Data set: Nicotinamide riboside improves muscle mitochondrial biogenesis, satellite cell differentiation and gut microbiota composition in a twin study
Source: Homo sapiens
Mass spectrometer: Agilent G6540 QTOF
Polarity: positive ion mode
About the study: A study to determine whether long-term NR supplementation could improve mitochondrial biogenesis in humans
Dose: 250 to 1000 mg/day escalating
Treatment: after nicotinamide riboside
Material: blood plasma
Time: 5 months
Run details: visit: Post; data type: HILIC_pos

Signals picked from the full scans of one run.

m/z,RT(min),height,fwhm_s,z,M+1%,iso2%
312.160,3.70,4.0e2,6,-,-,-
794.778,3.70,4.0e2,9,-,-,-
131.118,3.72,2.0e3,6,-,-,-
384.347,3.72,1.2e3,18,-,-,-
628.498,3.72,8.0e2,26,-,-,-
363.309,3.72,6.8e2,15,-,-,-
257.223,3.72,5.5e2,12,-,-,-
195.185,3.72,5.4e2,9,-,-,-
358.091,3.72,4.7e2,8,-,-,-
498.397,3.72,4.1e2,15,-,-,-
157.169,3.72,3.7e2,7,-,-,-
658.508,3.73,8.6e2,36,-,-,-
199.129,3.73,7.1e2,6,-,-,-
122.054,3.73,6.5e2,19,-,-,-
333.298,3.73,6.2e2,6,-,-,-
124.087,3.74,2.0e3,59,-,-,-
243.133,3.74,3.8e2,6,-,-,-
325.201,3.75,5.7e2,4,-,-,-
708.496,3.75,5.1e2,15,-,-,-
224.128,3.75,4.4e2,6,-,-,-
308.294,3.76,1.2e3,29,-,-,-
600.468,3.76,1.0e3,37,-,-,-
227.175,3.76,1.0e3,6,-,-,-
537.533,3.76,9.9e2,20,-,-,-
203.064,3.76,6.5e2,9,-,-,-
266.221,3.76,5.7e2,11,-,-,-
150.111,3.76,4.3e2,6,-,-,-
288.290,3.77,1.7e3,70,-,-,-
202.917,3.77,6.0e2,4,-,-,-
365.347,3.77,5.2e2,3,-,-,-
629.503,3.77,4.6e2,7,-,-,-
131.162,3.77,4.3e2,15,-,-,-
89.060,3.77,3.7e2,9,-,-,-
707.491,3.78,6.9e2,29,-,-,-
585.475,3.78,5.7e2,34,-,-,-
571.461,3.79,9.0e2,40,-,-,-
157.134,3.79,5.4e2,16,-,-,-
659.512,3.79,4.5e2,20,-,-,-
540.446,3.80,1.4e3,65,-,-,-
512.415,3.81,1.9e3,59,1,39,-
262.253,3.81,6.5e2,15,-,-,-
114.065,3.81,5.0e2,6,-,-,-
425.367,3.82,8.2e2,20,1,35,-
309.295,3.82,5.1e2,14,-,-,-
380.337,3.83,1.7e3,50,-,-,-
365.340,3.83,3.7e2,4,-,-,-
59.060,3.84,4.5e2,16,-,-,-
290.285,3.84,4.2e2,6,-,-,-
347.314,3.84,4.1e2,42,-,-,-
556.441,3.85,1.5e3,45,-,-,-
144.602,3.85,4.2e2,5,-,-,-
184.055,3.85,4.0e2,5,-,-,-
244.785,3.86,5.9e2,9,-,-,-
672.524,3.86,4.7e2,26,-,-,-
111.092,3.86,4.6e2,2,-,-,-
188.139,3.87,1.9e3,6,-,-,-
614.483,3.87,1.5e3,44,-,-,-
81.988,3.87,5.3e2,29,-,-,-
166.084,3.88,8.3e2,7,-,-,-
497.421,3.88,7.9e2,12,-,-,-
464.192,3.88,7.6e2,6,-,-,-
282.276,3.88,5.7e2,10,-,-,-
266.225,3.89,7.1e2,9,-,-,-
98.919,3.89,4.2e2,27,-,-,-
195.148,3.90,5.2e2,16,-,-,-
542.429,3.90,4.2e2,6,-,-,-
322.285,3.91,7.8e2,24,-,-,-
333.300,3.91,7.4e2,9,-,-,-
229.197,3.91,4.2e2,18,-,-,-
211.142,3.91,4.0e2,9,-,-,-
439.382,3.92,1.4e3,43,-,-,-
114.055,3.92,9.5e2,9,-,-,-
96.922,3.92,7.1e2,24,-,-,-
89.060,3.92,4.5e2,6,-,-,-
289.294,3.92,4.4e2,12,-,-,-
153.138,3.92,4.4e2,4,-,-,-
385.349,3.92,3.9e2,31,-,-,-
214.181,3.92,3.7e2,9,-,-,-
350.326,3.93,1.9e3,56,-,-,-
244.192,3.93,1.1e3,7,-,-,-
181.133,3.93,5.6e2,13,-,-,-
309.298,3.93,5.5e2,6,-,-,-
375.098,3.93,5.5e2,6,-,-,-
349.293,3.93,4.2e2,7,-,-,-
153.102,3.93,4.2e2,8,-,-,-
688.517,3.93,4.2e2,29,-,-,-
224.130,3.93,4.0e2,6,-,-,-
141.065,3.94,7.2e2,4,-,-,-
285.298,3.94,6.2e2,24,-,-,-
364.307,3.94,4.0e2,5,-,-,-
158.154,3.95,8.7e2,24,-,-,-
239.150,3.95,8.6e2,10,-,-,-
336.312,3.95,7.8e2,10,-,-,-
155.118,3.95,7.0e2,6,-,-,-
200.130,3.95,6.9e2,4,-,-,-
222.113,3.95,4.8e2,14,-,-,-
663.453,3.96,1.9e3,10,1,62,-
311.314,3.96,1.0e3,8,-,-,-
337.143,3.96,5.8e2,9,-,-,-
243.207,3.96,3.9e2,8,-,-,-
